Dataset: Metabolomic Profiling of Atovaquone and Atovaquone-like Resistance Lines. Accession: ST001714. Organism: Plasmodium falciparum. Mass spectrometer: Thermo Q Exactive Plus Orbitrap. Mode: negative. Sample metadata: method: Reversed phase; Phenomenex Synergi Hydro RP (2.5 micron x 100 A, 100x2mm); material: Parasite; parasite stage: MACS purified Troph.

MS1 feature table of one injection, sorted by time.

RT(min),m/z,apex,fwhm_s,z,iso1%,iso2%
13.09,305.023,9.4e4,26,-,-,-
13.10,223.020,5.0e5,28,1,7,-
13.10,127.001,4.3e5,29,-,-,-
13.10,299.006,3.3e5,28,1,11,-
13.10,197.080,2.9e5,26,1,10,-
13.10,204.124,1.9e5,31,-,-,-
13.10,327.038,1.8e5,27,-,-,-
13.10,280.132,1.8e5,18,1,12,31
13.10,219.087,9.2e4,28,-,-,-
13.11,219.124,2.7e5,47,1,13,-
13.11,244.155,2.5e5,25,1,15,-
13.11,202.988,2.3e5,29,-,-,-
13.11,232.119,1.9e5,30,-,-,-
13.11,304.177,1.7e5,27,1,14,-
13.11,273.066,1.3e5,28,-,-,-
13.11,165.056,1.1e5,9,-,-,-
13.12,141.056,2.9e5,4,-,-,-
13.12,290.214,1.5e5,12,-,-,-
13.12,310.200,1.5e5,11,1,18,-
13.12,250.122,1.3e5,23,-,-,-
13.12,413.205,1.0e5,7,-,-,-
13.13,417.163,4.1e5,8,1,16,-
13.13,568.139,1.0e5,7,1,22,-
13.16,128.018,6.0e5,7,1,5,5
13.16,266.213,1.3e5,13,-,-,-
13.16,259.057,1.0e5,7,-,-,-
13.17,270.171,1.1e5,12,-,-,-
13.17,155.035,1.1e5,8,-,-,-
13.17,303.952,9.9e4,11,-,-,-
13.18,141.056,4.2e5,10,1,8,-
13.18,242.213,3.0e5,14,-,-,-
13.18,175.098,1.8e5,22,-,-,-
13.19,197.007,7.0e5,7,1,7,-
13.19,252.997,2.5e5,5,-,-,-
13.19,272.993,1.9e5,7,-,-,-
13.19,201.041,1.8e5,8,-,-,-
13.22,157.051,2.9e5,7,1,7,-
13.22,139.040,2.8e5,8,-,-,-
13.22,228.052,2.0e5,7,-,-,-
13.23,274.166,5.1e5,41,-,-,-
13.23,296.999,4.1e5,10,1,7,-
13.23,386.016,2.5e5,7,-,-,-
13.23,215.056,1.1e5,9,-,-,-
13.23,427.129,1.1e5,7,1,20,-
13.26,516.231,1.4e5,7,1,25,-
13.27,199.007,1.8e5,7,-,-,-
13.27,186.077,1.6e5,8,-,-,-
13.30,368.154,1.6e5,22,-,-,-
13.32,443.125,5.6e5,7,1,18,4
13.32,248.078,2.8e5,8,1,11,-
13.32,429.021,2.7e5,7,-,-,-
13.32,213.075,1.7e5,10,-,-,-
13.34,435.119,2.8e5,6,1,15,-
13.35,246.017,3.4e5,12,-,-,-
13.35,248.023,2.2e5,8,1,16,-
13.35,112.040,1.6e5,7,-,-,-
13.35,142.051,1.6e5,7,-,-,-
13.35,272.223,1.3e5,16,-,-,-
13.36,273.002,1.6e5,6,-,-,-
13.36,390.116,1.3e5,7,-,-,-
13.37,247.074,2.5e5,6,-,-,-
13.37,257.103,1.1e5,6,-,-,-
13.38,299.150,9.1e4,6,-,-,-
13.39,206.968,4.2e5,6,-,-,-
13.39,189.077,2.9e5,10,-,-,-
13.39,138.971,2.1e5,11,-,-,-
13.39,177.040,1.6e5,8,-,-,-
13.39,161.009,1.4e5,3,-,-,-
13.39,461.011,1.3e5,5,-,-,-
13.40,202.036,6.7e5,6,1,8,-
13.40,388.029,1.0e5,4,-,-,-
13.41,587.030,5.8e5,6,1,17,-
13.41,297.918,3.5e5,9,-,-,-
13.41,524.982,3.2e5,5,-,-,-
13.41,274.981,3.0e5,5,-,-,-
13.41,210.982,2.2e5,6,-,-,-
13.41,751.042,2.1e5,5,1,18,-
13.41,370.055,1.5e5,6,-,-,-
13.41,182.997,9.2e4,7,-,-,-
13.41,232.984,9.2e4,5,-,-,-
13.42,212.978,2.9e5,6,-,-,-
13.42,905.045,1.7e5,5,1,36,-
13.42,285.911,1.2e5,5,-,-,-
13.43,360.971,5.4e5,8,1,6,-
13.43,418.039,2.6e5,4,-,-,-
13.43,282.953,2.0e5,5,-,-,-
13.43,678.986,2.0e5,4,-,-,-
13.43,161.009,1.6e5,4,-,-,-
13.43,423.152,1.2e5,6,-,-,-
13.43,136.019,9.1e4,8,-,-,-
13.44,129.056,3.1e5,11,-,-,-
13.44,168.981,1.2e5,5,-,-,-
13.45,308.978,6.2e5,8,-,-,-
13.46,175.025,4.3e5,6,1,7,-
13.46,214.036,2.9e5,5,1,12,-
13.46,628.057,2.5e5,7,1,23,-
13.46,162.893,1.8e5,14,-,-,-
13.46,302.533,1.8e5,5,-,-,-
13.46,160.893,1.2e5,17,-,-,-
13.46,385.187,1.2e5,7,-,-,-
